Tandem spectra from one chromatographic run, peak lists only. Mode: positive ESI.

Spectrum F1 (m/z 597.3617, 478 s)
strong (>30%): 279.1712 297.1835 399.2155 459.2378 521.2521
medium (5-30%): 105.0335 115.0556 131.0482 149.0983 175.1092 197.1284 217.1220 237.1626 255.1720 269.1898 295.1742 298.1925 313.1808 339.1937 357.2098 400.2209 401.2150 459.2928 460.2403 461.2274 522.2561
weak (<5%): 255.1414 373.2034

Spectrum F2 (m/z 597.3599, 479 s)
strong (>30%): 297.1864 399.2153 459.2367 461.2344 521.2537
medium (5-30%): 105.0323 131.0486 157.1055 195.1180 211.1148 237.1304 237.1636 279.1747 298.1855 311.1650 313.1759 315.1893 339.1953 357.2100 400.2209 400.2626 401.2099 417.2273 460.2410 462.2362 522.2589 537.2480
weak (<5%): 463.2331

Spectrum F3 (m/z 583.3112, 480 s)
strong (>30%): 313.1797
medium (5-30%): 131.0494 141.0689 207.1175 211.1109 225.1262 235.1132 253.1234 267.1754 295.1673 314.1829 583.3058
weak (<5%): 107.0473 123.0812 133.0897 133.0966 163.1112 167.0845 171.0787 236.1152 249.1659 252.1155 277.1601 285.1866 296.1701 297.1800 331.1911 371.2258

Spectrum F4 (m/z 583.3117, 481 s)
strong (>30%): 313.1805
medium (5-30%): 107.0482 131.0496 141.0703 207.1183 225.1279 235.1123 253.1222 267.1749 285.1895 295.1696 314.1830 583.3063
weak (<5%): 91.0529 163.1106 171.0817 173.0955 191.1066 197.0983 201.1275 211.1124 236.1167 239.1802 249.1635 251.1411 252.1136 277.1623 296.1723

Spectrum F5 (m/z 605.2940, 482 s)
strong (>30%): 353.1724 605.2852
medium (5-30%): 157.0656 295.1686 313.1804 335.1614 354.1750 355.1871
weak (<5%): 267.1750 277.1573 296.1728 336.1665 337.1796

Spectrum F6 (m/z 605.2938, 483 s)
strong (>30%): 353.1725
medium (5-30%): 157.0641 295.1683 313.1836 335.1609 354.1779 355.1861
weak (<5%): 237.1271 277.1564 296.1723 336.1637

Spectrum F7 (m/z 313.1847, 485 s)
strong (>30%): 123.0805 207.1176 267.1739 295.1696
medium (5-30%): 107.0852 121.0640 123.0433 135.0804 159.0797 163.1115 171.0807 173.0953 181.1051 191.1073 197.1001 197.1303 199.1128 211.1137 217.1222 225.1252 229.1227 235.1105 239.1783 249.1629 253.1228 277.1585 285.1857 296.1732

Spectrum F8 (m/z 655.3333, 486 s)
strong (>30%): 115.0537 209.0971 293.1539 311.1626
medium (5-30%): 81.0691 83.0498 116.0561 131.0482 161.0949 195.1152 207.1070 223.1116 227.1045 237.1689 247.1454 249.1647 251.1406 253.1252 265.1594 266.1606 267.1736 275.1379 283.1703 295.1689 312.1683 329.1745 637.3163
weak (<5%): 181.1011

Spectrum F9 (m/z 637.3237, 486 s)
strong (>30%): 115.0545 293.1529
medium (5-30%): 116.0553 131.0492 181.0990 209.0967 210.1004 237.1628 265.1590 275.1365 294.1605 311.1640 637.3146
weak (<5%): 161.0966 177.0889 195.1198 199.1140 209.1324 215.1084 215.1450 225.1270 227.1075 247.1465 255.1815 268.1396 283.1660 312.1653 537.2532

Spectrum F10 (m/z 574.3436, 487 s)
strong (>30%): 267.1732 295.1689
medium (5-30%): 83.0479 211.1108 225.1263 237.1259 249.1627 253.1227 268.1796 277.1586 279.1740 296.1730 297.1751 313.1794 314.1813 355.1899 377.2094 395.2213
weak (<5%): 173.0589 175.0775 183.0819 183.1185 199.1118 207.1190 239.1073 239.1770 278.1613 396.2203

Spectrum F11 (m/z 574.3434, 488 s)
strong (>30%): 295.1696
medium (5-30%): 83.0483 207.1173 211.1092 225.1269 237.1284 249.1636 253.1223 267.1740 268.1776 277.1573 279.1731 296.1718 313.1790 377.2078 395.2204
weak (<5%): 161.0600 171.0815 183.0797 187.0759 199.1117 201.0914 239.1048 239.1422 278.1623 297.1808 314.1877 355.1905

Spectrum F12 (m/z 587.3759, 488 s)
strong (>30%): 235.1144 267.1725 295.1686 313.1797 314.1837 418.2707 512.3585
medium (5-30%): 149.0926 160.0844 177.0911 185.1022 208.1197 209.1344 223.0987 235.1358 252.1109 253.1121 266.1523 293.1530 296.1642 296.1700 334.2186 337.1754 379.1749 399.2223 439.2039 525.3876 587.3721

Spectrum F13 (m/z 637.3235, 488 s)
strong (>30%): 115.0537 209.0960 293.1534
medium (5-30%): 116.0590 131.0485 181.1021 227.1048 247.1486 251.1083 265.1587 275.1306 283.1678 294.1578 311.1635 312.1640
weak (<5%): 83.0482 93.0696 161.0960 169.1052 187.0753 196.1283 197.1379 210.0961 215.1424 223.1108 237.1656 267.1362 293.1939

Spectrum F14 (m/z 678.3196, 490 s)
strong (>30%): 351.1554 577.2542 578.2596
medium (5-30%): 333.1447 352.1582 559.2390 579.2598
weak (<5%): 105.0330 303.1327 451.2071 560.2534

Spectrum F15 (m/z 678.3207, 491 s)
strong (>30%): 351.1557 577.2534 578.2589
medium (5-30%): 352.1601 559.2457 579.2585
weak (<5%): 115.0553 333.1465 451.2098 560.2517

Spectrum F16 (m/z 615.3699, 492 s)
strong (>30%): 88.0753
medium (5-30%): 105.0331 277.1589 293.1503 295.1697 311.1634 313.1802
weak (<5%): 74.0919 123.0805 131.0490 145.1037 175.0782 201.1264 225.1351 249.1751 253.1212 265.1617 267.1746 280.1506 285.1788 296.1691 314.1884 355.1832 465.2222 466.2248 475.2260 475.2641 537.2530

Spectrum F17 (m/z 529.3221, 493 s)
strong (>30%): 295.1674 313.1795
medium (5-30%): 209.0980 237.1301 239.1082 239.1772 249.1669 251.1444 253.1212 267.1754 268.1747 277.1586 314.1797 355.1846 529.3181
weak (<5%): 139.1150 163.1131 191.1086 193.1010 207.1168 211.1040 225.1259 227.1020 253.1581 255.1382 279.1724 285.1830 296.1776

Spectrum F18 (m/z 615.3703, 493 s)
strong (>30%): 88.0746
medium (5-30%): 265.1501 267.1757 277.1659 295.1672 313.1797 314.1838 613.2767
weak (<5%): 123.0828 171.1147 173.0913 197.1006 223.1153 225.1344 227.1641 239.0914 249.1684 271.1751 283.1651 293.1578 296.1694 311.1658 373.2021 399.2177 465.2321 466.2117 475.2375 537.2380

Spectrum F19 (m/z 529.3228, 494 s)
strong (>30%): 295.1684 313.1805
medium (5-30%): 207.1147 211.1084 225.1312 249.1665 251.1450 253.1220 267.1763 277.1555 314.1847
weak (<5%): 139.1123 159.0834 161.0879 163.1149 175.0792 181.0972 209.1294 250.1727 252.1532 253.1592 255.1401 268.1786 271.1719 285.1885 296.1641 337.1793 355.1882

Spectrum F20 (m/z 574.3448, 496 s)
strong (>30%): 295.1693
medium (5-30%): 83.0485 225.1281 237.1276 239.1065 249.1641 253.1219 267.1744 268.1780 277.1580 296.1723 313.1792 355.1898 395.2192
weak (<5%): 161.0599 171.1164 175.0767 183.1173 197.1339 201.0903 207.1165 211.1123 227.1069 239.1420 239.1798 314.1812 337.1763 377.2079

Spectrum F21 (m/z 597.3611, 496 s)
strong (>30%): 295.1696
medium (5-30%): 107.0482 115.0544 131.0527 162.1052 195.1166 199.0777 204.1015 209.0959 218.0988 222.1419 227.1048 230.1290 239.1378 239.1810 267.1745 277.1575 296.1671 313.1790 335.1552 355.1830 379.2171 397.2319 399.2125 461.2270 521.2405 522.2542 595.2615

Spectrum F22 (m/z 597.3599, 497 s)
strong (>30%): 105.0330 131.0486 277.1617 295.1683 296.1731 297.1824 313.1743
medium (5-30%): 161.0608 183.0784 183.1157 187.0722 195.1156 196.1237 197.0967 209.1016 225.1266 226.1342 237.1243 239.1811 249.1713 267.1732 268.1779 314.1847 339.1808 518.2787 537.3151 595.2693 595.3002

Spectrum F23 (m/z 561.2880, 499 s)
strong (>30%): 313.1790 314.1827 335.1592 395.1819 561.2805
medium (5-30%): 295.1690 296.1728 315.1852 336.1678 396.1866 501.2562
weak (<5%): 191.1056 199.1140 208.1219 212.1147 225.1319 227.1381 239.1817 240.1838 267.1722 268.1768 277.1550 285.1851 297.1803 307.1639 353.1698 355.1901 502.2614

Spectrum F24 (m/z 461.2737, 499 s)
strong (>30%): 107.0493 149.0962
medium (5-30%): 150.0994 151.1102 295.1697 459.3052 461.2700
weak (<5%): 123.1160 425.3755

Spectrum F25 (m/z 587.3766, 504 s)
strong (>30%): 171.1187 198.1433 201.0865 267.1775 277.1597 295.1684 296.1726 313.1779 337.1735 439.2079 526.3905
medium (5-30%): 88.0757 109.0634 115.0583 159.0815 219.1113 220.1306 232.2073 234.0953 253.1242 255.1167 269.1886 280.1726 298.2309 379.1899 437.1929 440.2157 587.3694

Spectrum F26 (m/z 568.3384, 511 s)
strong (>30%): 395.1815 568.3323
medium (5-30%): 295.1698 335.1592 396.1854
weak (<5%): 267.1761 395.2539 397.1884 507.2986

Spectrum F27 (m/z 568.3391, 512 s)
strong (>30%): 395.1819 568.3320
medium (5-30%): 295.1674 335.1616 396.1852 507.3011
weak (<5%): 267.1737 313.1799 317.1529 397.1869

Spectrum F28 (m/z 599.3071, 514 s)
strong (>30%): 313.1793
medium (5-30%): 115.0544 131.0487 207.1180 209.0967 225.1266 251.1437 267.1761 277.1575 295.1696 314.1827 355.1922 599.2987
weak (<5%): 116.0572 123.0823 145.1018 163.1115 171.0794 195.1175 197.1325 199.1125 211.1120 217.1209 249.1629 253.1206 285.1827 296.1731 356.1917

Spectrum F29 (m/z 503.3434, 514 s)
strong (>30%): 295.1681 313.1785 503.3379
medium (5-30%): 197.0847 199.1070 207.1161 209.1000 225.1284 239.0983 239.1472 249.1621 251.1438 252.1473 253.1265 253.1488 267.1734 269.1587 277.1586 285.1929 296.1753 314.1784 331.1938
weak (<5%): 187.1096 217.1272 221.1328 235.1478 265.1587 271.1651

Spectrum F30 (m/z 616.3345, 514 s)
strong (>30%): 313.1799
medium (5-30%): 115.0539 267.1749 295.1688 314.1826
weak (<5%): 191.1078 207.1169 209.0970 217.1212 225.1275 253.1214 277.1596 285.1876 296.1721 355.1896 599.2993

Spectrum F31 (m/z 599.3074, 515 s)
strong (>30%): 313.1797
medium (5-30%): 115.0541 207.1175 209.0978 225.1281 267.1725 277.1600 295.1682 314.1832 355.1898
weak (<5%): 116.0569 123.0809 131.0495 163.1118 171.0809 181.1019 209.1301 210.1029 211.1133 217.1238 223.1123 249.1672 251.1410 253.1241 268.1783 285.1839 296.1716 315.1866

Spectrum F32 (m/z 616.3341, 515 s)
strong (>30%): 313.1800
medium (5-30%): 115.0537 267.1745 295.1691 314.1828
weak (<5%): 123.0818 191.1068 209.0969 239.1809 249.1631 253.1223 277.1567 285.1876 296.1757 315.1840 355.1880

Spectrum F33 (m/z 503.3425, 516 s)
strong (>30%): 313.1791 503.3368
medium (5-30%): 181.1019 197.0784 197.1326 209.0936 210.0981 211.1118 221.1345 237.1261 239.0979 239.1433 249.1619 251.1432 253.1410 267.1750 269.1522 271.1541 271.1636 277.1579 295.1697 296.1728 314.1800 331.1940 425.2885
weak (<5%): 159.0814 179.0704 254.1268

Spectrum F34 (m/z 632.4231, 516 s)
strong (>30%): 88.0752
medium (5-30%): 89.0788 265.1570 293.1533 295.1674 311.1656 313.1774 632.4147
weak (<5%): 225.1286 227.1083 249.1663 267.1758 275.1422 277.1603 283.1667 294.1617 296.1711 312.1663 355.1941 567.3265

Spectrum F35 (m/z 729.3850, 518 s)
strong (>30%): 88.0760 226.9520
medium (5-30%): 130.1557 155.1471 158.9611 171.1125 173.0971 184.1373 213.0974 237.1987 249.1636 269.1154 294.1528 295.1675 311.1612 312.1628 313.1838 335.1620 509.2492 521.9464 525.3059 539.0791 541.0980 567.3240 568.4971 573.2917 629.3219 683.3915

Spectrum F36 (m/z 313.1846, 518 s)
strong (>30%): 313.1800
medium (5-30%): 207.1187 225.1272 267.1730 295.1689
weak (<5%): 123.0441 123.0791 159.0797 161.0952 163.1108 171.0823 171.1192 173.0957 183.1169 191.1062 195.1157 197.1312 199.1114 209.1339 211.1113 212.1152 217.1212 249.1637 253.1234 253.1580 277.1594 285.1852 296.1718

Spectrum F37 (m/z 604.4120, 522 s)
strong (>30%): 157.0659 267.1753 277.1584 295.1695 313.1776 314.1827
medium (5-30%): 102.0917 115.0517 158.0684 158.1041 161.0845 173.0942 181.1018 209.0944 225.0913 225.1224 237.1294 249.1609 252.1444 253.1196 254.1289 267.2006 268.1753 269.1857 296.1712 315.1854 316.1922 395.2260

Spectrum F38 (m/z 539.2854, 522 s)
strong (>30%): 115.0534 295.1698 313.1796
medium (5-30%): 131.0505 209.0967 210.1016 225.1270 253.1206 255.1362 267.1732 277.1572 279.1748 285.1843 286.1881 296.1705 314.1817 521.2660
weak (<5%): 116.0596 123.0794 143.0874 209.1343 213.1264 227.1057 237.1273 249.1635 251.1438 283.1678 503.2595

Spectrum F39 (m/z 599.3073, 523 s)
strong (>30%): 313.1803
medium (5-30%): 115.0542 209.0963 225.1269 251.1425 267.1746 277.1587 295.1695 314.1829 355.1903
weak (<5%): 116.0570 123.0807 131.0495 163.1118 171.0811 181.1012 191.1062 197.1329 207.1170 209.1332 211.1122 217.1219 249.1632 253.1227 285.1839 296.1721 315.1855

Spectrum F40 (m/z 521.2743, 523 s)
strong (>30%): 115.0543 209.0962 313.1794
medium (5-30%): 116.0571 131.0479 181.1006 210.1000 295.1695 314.1832 521.2672
weak (<5%): 91.0537 131.0875 132.0569 167.0833 225.1250 251.1449 267.1735 285.1838 296.1715 315.1842 503.2577 503.3330

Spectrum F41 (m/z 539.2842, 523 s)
strong (>30%): 115.0535 295.1691 313.1797
medium (5-30%): 116.0592 131.0492 209.0965 213.1279 237.1255 253.1238 255.1378 267.1740 277.1572 283.1673 285.1869 296.1725 314.1833 521.2666
weak (<5%): 123.0814 181.1012 207.1202 209.1331 210.0978 211.1106 225.1280 227.1071 227.1393 249.1668 279.1728

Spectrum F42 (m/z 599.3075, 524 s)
strong (>30%): 313.1804
medium (5-30%): 115.0544 209.0960 225.1277 251.1429 267.1745 277.1591 295.1696 296.1734 314.1830 355.1901 599.2992
weak (<5%): 116.0580 123.0805 131.0488 171.0811 181.1009 191.1064 197.1322 207.1174 209.1321 211.1124 217.1217 227.1062 249.1644 253.1232 285.1838 315.1870

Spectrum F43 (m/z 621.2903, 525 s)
strong (>30%): 335.1608 395.1817
medium (5-30%): 201.0510 297.1819 313.1784 314.1841 336.1635 396.1868 399.2140 459.2398 561.2600
weak (<5%): 115.0540 131.0481 197.1309 249.0895 307.1663 315.1888 317.1596 353.1708 397.1839 562.2628

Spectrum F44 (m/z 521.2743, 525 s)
strong (>30%): 115.0540 209.0960
medium (5-30%): 116.0579 131.0490 181.1023 210.1005 295.1697 313.1800 314.1812
weak (<5%): 166.0766 167.0847 277.1662 313.2179

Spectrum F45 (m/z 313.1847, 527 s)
strong (>30%): 313.1801
medium (5-30%): 99.0441 123.0801 127.0393 163.1112 183.1062 191.1060 207.1159 225.1281 267.1736 295.1690
weak (<5%): 121.0647 123.0452 145.1013 159.0797 171.0835 189.1275 197.1341 199.1108 211.1113 217.1218 229.1214 239.1783 249.1630 253.1232 277.1597 285.1859 296.1727

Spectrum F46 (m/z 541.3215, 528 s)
strong (>30%): 313.1796
medium (5-30%): 115.0536 151.1113 207.1172 209.0956 251.1424 267.1736 277.1579 279.1747 295.1687 296.1727 314.1822
weak (<5%): 123.0808 159.0795 183.1170 195.1192 210.1013 211.1139 225.1279 237.1321 253.1242 278.1618 283.1700 285.1876 297.1767 355.1907 521.2646 522.2729

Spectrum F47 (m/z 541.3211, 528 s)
strong (>30%): 295.1681 313.1790
medium (5-30%): 115.0541 151.1126 209.0972 225.1285 237.1268 249.1649 251.1437 253.1211 267.1736 277.1593 279.1739 285.1845 296.1708 314.1824 541.3132
weak (<5%): 123.0800 149.0941 163.1118 195.1168 207.1182 211.1103 213.1300 227.1070 255.1386 521.2648 522.2702

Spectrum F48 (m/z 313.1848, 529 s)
strong (>30%): 99.0446 127.0391 295.1682
medium (5-30%): 121.0634 123.0438 123.0801 145.1014 157.1005 163.1121 171.0818 183.1022 191.1089 195.1189 197.1331 199.1108 201.1123 201.1188 207.1159 211.1102 217.1228 225.1272 249.1633 253.1228 267.1731 268.1774 277.1564 285.1849 296.1712

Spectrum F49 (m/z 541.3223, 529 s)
strong (>30%): 295.1683 313.1788
medium (5-30%): 115.0548 151.1112 209.0966 249.1639 251.1421 267.1725 277.1573 279.1738 296.1718 297.1823 314.1824
weak (<5%): 123.0801 149.0972 173.0954 183.1185 207.1194 210.0989 225.1286 235.1136 237.1276 239.1078 280.1743 285.1851 315.1858 355.1898 521.2612

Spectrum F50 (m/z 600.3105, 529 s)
strong (>30%): 313.1798
medium (5-30%): 115.0538 207.1164 209.0961 225.1284 249.1621 253.1219 267.1752 277.1584 295.1686 296.1723 314.1821
weak (<5%): 116.0575 123.0810 131.0493 157.0986 171.0806 181.1001 191.1077 197.1318 209.1317 210.0986 211.1134 251.1408 268.1759 285.1850 315.1860 355.1896

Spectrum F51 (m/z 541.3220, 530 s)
strong (>30%): 295.1684 313.1796
medium (5-30%): 107.0501 115.0543 149.0955 151.1111 209.0958 237.1300 251.1442 253.1202 267.1756 277.1563 279.1722 285.1838 296.1736 297.1864 314.1807 541.3169
weak (<5%): 207.1172 209.1317 225.1270 227.1071 249.1683 253.1558 268.1789 269.1891 280.1786 521.2671

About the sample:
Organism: Euphorbia abdelkuri
MS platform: Maxis II q-TOF
Preparation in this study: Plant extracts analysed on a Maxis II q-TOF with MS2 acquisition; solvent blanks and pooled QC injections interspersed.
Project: Various plant parts
Repository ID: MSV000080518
